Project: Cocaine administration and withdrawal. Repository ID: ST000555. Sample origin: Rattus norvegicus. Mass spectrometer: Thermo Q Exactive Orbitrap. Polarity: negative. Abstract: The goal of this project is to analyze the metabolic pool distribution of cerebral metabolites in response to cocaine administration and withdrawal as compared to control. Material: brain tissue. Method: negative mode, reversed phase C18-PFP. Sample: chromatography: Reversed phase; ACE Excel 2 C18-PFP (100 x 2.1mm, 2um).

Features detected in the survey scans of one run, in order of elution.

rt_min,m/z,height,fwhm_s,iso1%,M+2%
0.68,264.0,1.5e4,5,-,-
0.68,707.1,1.4e4,3,-,-
0.68,935.7,1.4e4,2,-,-
0.68,899.0,1.3e4,2,-,-
0.68,301.0,1.3e4,2,-,-
0.68,338.0,1.3e4,2,-,-
0.69,391.9,3.6e4,2,-,-
0.69,395.1,3.5e4,2,-,-
0.69,543.9,3.2e4,6,-,-
0.69,433.0,3.0e4,4,-,-
0.69,568.9,2.5e4,4,-,-
0.69,500.8,1.8e4,4,-,-
0.69,607.2,1.7e4,2,-,-
0.69,586.0,1.4e4,4,-,-
0.69,593.9,1.3e4,4,-,-
0.69,121.1,1.2e4,4,-,-
0.69,362.9,3.6e4,4,-,-
0.69,578.9,3.3e4,2,-,-
0.69,730.7,2.8e4,7,60,-
0.69,768.7,2.2e4,4,-,-
0.69,530.8,1.9e4,2,-,-
0.69,533.8,1.2e4,3,-,-
0.70,876.2,3.7e4,3,-,-
0.70,866.7,2.2e4,5,-,-
0.70,671.5,2.0e4,2,-,-
0.70,720.9,3.3e4,4,-,-
0.70,502.5,3.2e4,2,-,-
0.70,698.9,2.4e4,4,59,-
0.71,281.0,3.7e4,3,-,-
0.71,502.1,3.7e4,3,-,-
0.71,322.0,3.6e4,3,-,-
0.71,531.1,2.2e4,4,55,-
0.71,705.0,2.2e4,4,-,-
0.71,669.9,2.1e4,6,-,-
0.71,323.1,1.8e4,4,-,-
0.71,247.0,1.5e4,2,-,-
0.71,522.1,9.8e3,2,-,-
0.72,682.4,3.6e4,3,-,-
0.72,872.7,2.4e4,3,-,-
0.72,701.6,1.7e4,2,-,-
0.72,518.1,1.2e4,2,-,-
0.72,99.0,1.2e4,2,-,-
0.72,523.2,1.1e4,2,-,-
0.72,879.1,9.5e3,2,43,-
0.72,524.0,8.3e3,2,-,-
0.72,863.0,6.7e3,2,-,-
0.72,741.1,5.6e3,2,-,-
0.72,954.0,7.6e3,2,-,-
0.73,671.0,3.7e4,2,29,20
0.73,439.2,2.3e4,2,-,-
0.73,538.2,1.2e4,3,-,-
0.73,697.2,1.1e4,3,65,-
0.73,88.3,9.9e3,2,-,-
0.73,706.0,9.8e3,6,-,-
0.73,347.2,7.5e3,4,-,-
0.73,456.0,7.0e3,2,-,-
0.73,883.0,6.9e3,2,52,-
0.73,241.2,5.4e3,4,-,-
0.74,188.1,5.6e3,3,-,-
0.75,158.1,2.9e4,2,-,-
0.75,375.1,1.5e4,2,-,-
0.75,283.2,6.7e3,3,-,-
0.75,365.1,2.0e4,4,33,-
0.75,367.2,9.6e3,4,-,-
0.75,567.0,7.3e3,2,42,-
0.75,484.4,6.2e3,4,-,-
0.75,820.1,6.0e3,4,-,-
0.76,233.2,1.6e4,3,25,-
0.76,659.2,1.3e4,4,28,-
0.76,421.0,8.7e3,2,31,-
0.76,527.0,7.3e3,4,-,-
0.76,606.0,7.1e3,3,-,-
0.76,594.8,6.6e3,4,-,-
0.77,478.9,2.3e4,2,-,-
0.77,144.1,2.2e4,3,-,-
0.77,372.1,1.1e4,3,-,-
0.77,647.9,1.1e4,4,-,-
0.77,649.0,1.0e4,4,39,17
0.77,278.2,1.0e4,2,-,-
0.77,448.2,7.9e3,4,-,-
0.77,795.0,7.0e3,3,-,-
0.77,729.1,6.9e3,2,-,-
0.77,275.1,5.3e3,3,-,-
0.78,648.1,1.9e4,3,27,22
0.78,259.2,7.7e3,3,-,-
0.78,242.2,5.5e3,4,-,-
0.78,398.1,5.4e3,2,42,-
0.78,528.2,5.3e3,3,-,-
0.78,251.1,2.2e4,2,-,-
0.78,442.4,9.4e3,6,-,-
0.78,274.2,8.5e3,3,-,-
0.78,605.1,8.2e3,3,-,-
0.78,529.1,6.4e3,4,-,-
0.78,469.2,6.3e3,5,-,-
0.78,449.1,6.1e3,4,38,-
0.79,756.8,3.7e4,3,44,11
0.79,442.9,1.9e4,4,28,-
0.79,239.2,1.6e4,3,22,-
0.79,351.1,1.0e4,3,-,-
0.79,313.2,8.1e3,3,21,-
0.79,518.0,7.8e3,3,-,-
0.80,601.2,2.2e4,5,25,-
0.80,485.0,2.2e4,2,24,-
0.80,426.4,1.7e4,3,-,-
0.80,443.2,1.2e4,4,44,-
0.80,685.3,5.5e3,2,-,-
0.80,216.1,5.4e3,4,-,-
0.81,383.2,3.7e4,3,18,10
0.81,256.2,3.2e4,2,17,-
0.81,335.1,2.7e4,2,-,-
0.81,839.2,1.4e4,2,36,-
0.81,760.2,9.0e3,2,-,-
0.81,88.1,6.9e3,2,-,-
0.81,691.2,6.4e3,3,-,-
0.81,85.0,5.9e3,3,-,-
0.81,892.9,2.1e4,2,26,5
0.81,548.4,1.6e4,1,-,-
0.81,424.3,1.2e4,3,-,-
0.81,705.3,1.1e4,4,-,-
0.81,181.1,8.6e3,3,-,-
0.81,718.2,6.0e3,3,-,-
0.81,238.1,5.8e3,3,-,-
0.81,719.1,5.3e3,2,-,-
0.82,321.1,1.1e4,2,-,-
0.82,201.1,9.6e3,3,-,-
0.82,700.2,7.1e3,4,-,-
0.82,194.1,7.0e3,4,-,-
0.83,196.1,1.3e4,2,-,-
0.83,292.2,9.1e3,2,-,-
0.83,325.2,6.9e3,1,16,-
0.84,647.1,1.3e4,3,-,-
0.84,236.1,1.6e4,2,-,-
0.84,206.0,8.0e3,2,-,-
0.85,359.1,2.4e4,2,25,6
0.85,763.2,1.8e4,8,35,14
0.85,820.2,1.2e4,2,37,-
0.85,782.0,6.8e3,2,-,-
0.86,710.9,1.9e4,3,41,10
0.86,605.0,1.4e4,2,27,9
0.86,276.1,8.1e3,4,-,-
0.86,545.3,7.4e3,2,29,-
0.86,703.1,6.0e3,2,-,-
0.87,587.1,7.9e3,2,-,-
0.87,332.0,5.5e3,2,-,-
0.87,235.1,3.2e4,2,-,-
0.87,262.0,2.2e4,2,-,-
0.87,387.0,1.6e4,2,33,-
0.87,455.9,9.8e3,2,17,13
0.87,228.1,5.4e3,3,-,-
0.88,172.1,6.9e3,3,-,-
0.88,567.1,5.4e3,3,-,-
0.89,838.3,6.8e3,2,-,-
0.90,831.1,2.6e4,2,30,13
0.90,461.1,1.9e4,3,23,-
0.90,318.1,7.8e3,2,-,-
0.90,513.1,7.3e3,3,18,-
0.91,335.2,5.7e3,3,24,-
0.92,222.2,6.0e3,2,-,-
0.93,647.0,8.8e3,3,40,-
0.94,265.1,9.0e3,2,9,-
0.94,867.1,2.3e4,2,40,14
0.94,196.0,2.2e4,2,-,-
0.94,357.1,1.8e4,2,21,-
0.94,949.1,1.1e4,2,36,12
0.94,862.1,6.0e3,2,50,-
0.95,166.1,7.1e3,2,-,-
0.95,288.2,5.7e3,3,-,-
0.96,589.0,1.6e4,2,21,-
0.96,542.3,1.1e4,2,19,14
0.96,205.0,9.1e3,3,12,-
0.96,971.2,8.3e3,2,68,21
0.96,187.1,7.8e3,3,-,-
0.96,200.2,5.7e3,3,-,-
0.97,372.2,1.7e4,2,15,-
0.98,193.1,1.7e4,2,12,-
0.98,245.2,1.0e4,2,16,-
0.98,243.1,1.8e4,2,21,-
0.98,849.1,5.6e3,4,-,-
0.99,413.2,1.5e4,4,-,-
0.99,872.9,1.2e4,3,39,12
0.99,342.2,6.2e3,3,27,-
1.01,249.1,6.2e3,2,-,-
1.02,925.2,1.8e4,10,30,21
1.02,767.1,1.2e4,4,-,-
1.02,890.2,6.0e3,2,16,-
1.02,749.1,5.9e3,4,-,-
1.02,259.1,5.4e3,3,-,-
1.03,631.1,2.0e4,2,28,-
1.03,196.1,1.0e4,2,-,-
1.03,633.1,8.3e3,2,19,10
1.04,303.0,2.9e4,2,15,-
1.04,397.1,2.8e4,3,14,8
1.04,447.1,1.1e4,2,30,-
1.04,245.1,9.7e3,2,-,-
1.04,154.1,9.0e3,3,-,-
1.04,628.0,8.0e3,2,-,-
1.05,253.0,2.5e4,3,-,-
1.05,121.0,2.3e4,4,-,-
1.05,975.9,2.0e4,3,45,-
1.05,729.2,1.1e4,3,42,15
